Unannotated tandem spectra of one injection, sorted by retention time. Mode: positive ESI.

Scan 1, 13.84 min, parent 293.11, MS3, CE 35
x = np.array([247.0575, 275.0820, 182.0995])
I = np.array([1000, 344, 235])

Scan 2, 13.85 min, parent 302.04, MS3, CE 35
x = np.array([284.7347, 274.2451, 278.7430, 230.6809, 272.1793, 154.0062, 279.7560, 226.0638, 294.1677, 283.7732, 114.8792, 196.0945])
I = np.array([1000, 463, 378, 339, 276, 253, 201, 198, 170, 154, 135, 52])

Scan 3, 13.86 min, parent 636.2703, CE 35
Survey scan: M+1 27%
x = np.array([324.9006, 487.0224, 618.3688, 486.3108, 504.8264, 342.8713, 617.5219, 583.4905, 448.4219, 619.2843, 306.6790, 288.9130, 318.1611, 626.7731])
I = np.array([1000, 488, 199, 108, 105, 94, 93, 71, 62, 58, 48, 42, 40, 29])

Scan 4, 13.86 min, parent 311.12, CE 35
x = np.array([293.1402, 301.9546])
I = np.array([1000, 28])

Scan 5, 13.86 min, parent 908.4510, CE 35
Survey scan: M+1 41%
x = np.array([437.2634, 890.3904, 803.4131, 419.3293, 872.5087, 536.3813, 891.4582, 472.2598, 765.4811, 332.2833, 708.4218, 355.1387, 785.5001, 373.0253])
I = np.array([1000, 474, 246, 65, 65, 58, 56, 42, 35, 31, 28, 27, 26, 20])

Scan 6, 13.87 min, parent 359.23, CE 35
x = np.array([198.9808, 270.1431, 146.9658, 341.1933, 161.0182, 171.0761, 130.0116, 350.3436, 342.2851, 349.7243, 260.1435, 246.3116, 313.0418, 217.0533])
I = np.array([1000, 565, 459, 279, 235, 226, 95, 85, 65, 63, 34, 31, 30, 30])

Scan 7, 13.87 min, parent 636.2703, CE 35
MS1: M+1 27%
x = np.array([619.4554, 620.3145, 618.3901, 491.3096, 603.3093, 376.0779, 448.3433, 324.8279, 583.4152, 601.5284, 602.3480, 523.2938, 486.8706, 585.2828])
I = np.array([1000, 644, 488, 475, 441, 323, 233, 218, 212, 173, 164, 138, 112, 111])

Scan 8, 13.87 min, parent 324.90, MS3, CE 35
x = np.array([226.0690, 289.0082, 237.6987, 126.8405, 144.5764, 208.3746, 163.0128])
I = np.array([1000, 787, 511, 304, 275, 274, 150])

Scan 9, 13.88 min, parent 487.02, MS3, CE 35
x = np.array([470.0886, 271.1013, 144.8958])
I = np.array([1000, 814, 742])

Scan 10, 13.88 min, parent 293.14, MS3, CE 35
x = np.array([247.1498, 275.1021, 182.0275])
I = np.array([1000, 309, 200])

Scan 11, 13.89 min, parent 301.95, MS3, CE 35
x = np.array([251.9447, 293.2382, 280.8914, 243.7612, 266.2561])
I = np.array([1000, 966, 470, 132, 123])

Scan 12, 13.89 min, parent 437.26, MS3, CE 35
x = np.array([419.2137, 225.1048, 243.1849, 332.2074, 340.1797, 350.3123, 194.8744, 322.0742, 314.3614, 219.0008, 197.0759, 207.2328, 208.0438])
I = np.array([1000, 931, 806, 282, 167, 99, 79, 62, 51, 43, 34, 31, 27])

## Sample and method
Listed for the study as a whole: food metagenome, blank sample
Instrument: LTQ-FT (Thermo Fisher Scientific)
This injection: food: Natto; organism: food metagenome
Data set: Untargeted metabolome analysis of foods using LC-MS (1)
